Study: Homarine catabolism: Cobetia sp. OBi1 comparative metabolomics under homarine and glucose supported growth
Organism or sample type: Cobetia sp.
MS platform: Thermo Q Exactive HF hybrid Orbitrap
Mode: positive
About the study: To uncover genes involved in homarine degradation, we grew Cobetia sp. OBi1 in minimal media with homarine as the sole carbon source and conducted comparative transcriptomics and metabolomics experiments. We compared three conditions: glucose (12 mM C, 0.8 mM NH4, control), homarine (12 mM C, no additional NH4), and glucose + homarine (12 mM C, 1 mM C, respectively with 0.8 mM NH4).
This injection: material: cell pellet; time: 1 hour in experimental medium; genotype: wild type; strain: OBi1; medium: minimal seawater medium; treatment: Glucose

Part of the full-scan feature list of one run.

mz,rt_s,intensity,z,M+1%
478.010,835,2.1e6,1,5
707.997,835,1.7e6,1,9
230.995,835,1.0e6,-,-
822.992,835,5.4e5,1,17
365.011,835,3.8e5,-,-
249.020,835,1.7e5,-,-
575.977,835,1.7e5,1,7
460.982,835,1.2e5,-,-
244.024,835,1.1e5,1,15
364.013,835,9.9e4,-,-
232.991,835,9.3e4,-,-
345.989,835,9.2e4,-,-
367.971,835,9.0e4,-,-
292.014,835,8.9e4,-,-
137.983,836,1.8e5,-,-
60.058,836,1.1e5,-,-
60.045,837,4.7e5,-,-
143.082,844,2.2e6,1,6
159.076,844,9.6e4,-,-
248.077,855,5.1e5,1,10
143.082,857,2.0e6,1,6
159.077,857,1.5e5,-,-
142.939,862,1.9e5,-,-
143.081,866,4.0e7,1,7
159.077,866,2.4e6,-,-
148.060,866,1.0e6,1,5
367.094,866,9.1e5,-,-
97.077,866,7.1e5,1,5
60.064,866,4.3e5,-,-
147.076,866,3.9e5,-,-
141.074,866,2.9e5,-,-
101.071,866,2.1e5,-,-
84.045,866,1.8e5,-,-
73.077,866,1.6e5,-,-
161.092,866,1.5e5,-,-
133.028,866,1.1e5,-,-
248.022,866,8.9e4,-,-
130.050,870,3.8e5,-,-
144.078,870,1.3e5,-,-
104.071,871,4.2e5,-,-
143.081,898,1.6e7,1,6
159.076,898,1.1e6,1,6
148.060,898,5.7e5,1,5
130.050,898,2.4e5,-,-
147.076,898,2.0e5,-,-
141.074,898,1.1e5,-,-
84.045,898,1.0e5,-,-
144.079,898,9.8e4,-,-
161.092,898,9.0e4,-,-
142.098,907,9.6e4,-,-
143.082,925,1.8e6,1,7
159.076,925,1.4e5,-,-
598.068,927,1.7e5,1,17
232.166,930,4.7e5,1,12
143.082,938,5.0e6,1,7
159.077,938,3.7e5,-,-
186.124,940,9.0e4,1,16
204.134,942,1.2e6,1,8
226.116,942,2.4e5,1,8
112.062,942,1.1e5,-,-
143.082,944,2.4e6,1,6
159.076,944,1.7e5,-,-
269.125,957,1.3e5,-,-
116.071,961,1.2e5,1,6
133.097,962,1.6e5,1,7
143.081,992,1.8e7,1,7
159.076,992,1.3e6,-,-
148.060,992,5.9e5,-,-
130.050,992,2.8e5,-,-
147.076,992,2.2e5,-,-
84.045,992,9.0e4,-,-
112.062,997,9.3e4,-,-
74.061,1002,1.0e5,-,-
246.181,1014,5.0e6,1,12
229.155,1014,1.8e5,-,-
158.081,1014,9.8e4,-,-
268.163,1015,1.2e5,1,13
61.040,1016,1.3e5,-,-
143.082,1019,3.0e5,-,-
161.128,1022,8.8e4,1,11
143.082,1079,2.9e5,-,-
147.113,1085,6.5e5,-,-
130.086,1085,2.8e5,1,7
84.081,1089,1.1e5,1,7
178.986,1091,9.2e4,-,-
143.081,1101,1.2e7,1,6
159.076,1101,8.7e5,1,7
148.060,1101,4.5e5,1,6
130.050,1101,1.9e5,-,-
147.076,1101,1.8e5,-,-
112.062,1118,1.0e5,-,-
143.082,1119,1.7e6,1,7
159.076,1119,1.2e5,-,-
143.081,1125,4.2e6,1,6
159.076,1125,3.2e5,-,-
148.060,1125,1.3e5,-,-
175.119,1136,2.4e6,1,6
185.127,1137,5.2e6,-,-
184.124,1137,2.2e5,-,-
207.109,1138,1.7e5,-,-
143.081,1143,2.2e6,1,7
159.076,1143,1.7e5,-,-
60.064,1153,2.7e5,-,-
148.060,1157,2.4e5,1,7
143.081,1163,9.7e6,1,6
159.076,1163,7.1e5,1,7
130.050,1163,1.5e5,-,-
143.081,1178,3.3e6,1,6
148.060,1185,1.4e5,-,-
143.081,1187,4.0e6,1,6
159.076,1187,2.8e5,-,-
164.067,1191,7.3e5,-,-
255.098,1192,2.5e5,1,13
123.055,1193,2.3e5,1,7
143.081,1207,3.0e6,1,7
159.076,1207,2.5e5,-,-
143.081,1232,1.9e7,1,7
159.076,1232,1.6e6,1,6
148.060,1232,5.3e5,-,-
130.050,1232,2.8e5,-,-
147.076,1232,2.6e5,-,-
138.055,1232,1.7e5,-,-
144.079,1232,1.2e5,-,-
84.045,1232,1.1e5,-,-
161.092,1232,1.0e5,-,-
164.921,1232,9.8e4,-,-
141.074,1232,9.6e4,-,-
147.076,1243,2.2e5,-,-
143.081,1244,2.1e7,1,7
159.076,1244,1.7e6,-,-
118.065,1244,6.9e5,-,-
148.060,1244,5.3e5,-,-
97.076,1244,4.5e5,1,5
130.050,1244,3.6e5,-,-
138.055,1244,2.9e5,-,-
84.045,1244,1.3e5,-,-
112.062,1244,1.1e5,-,-
144.079,1244,1.1e5,-,-
143.081,1261,5.2e5,-,-
112.062,1286,1.6e5,-,-
143.081,1288,1.3e6,1,6
159.076,1288,9.3e4,-,-
149.023,1310,1.6e5,-,-
123.040,1311,5.7e5,-,-
139.018,1311,2.1e5,-,-
143.081,1317,1.0e6,-,-
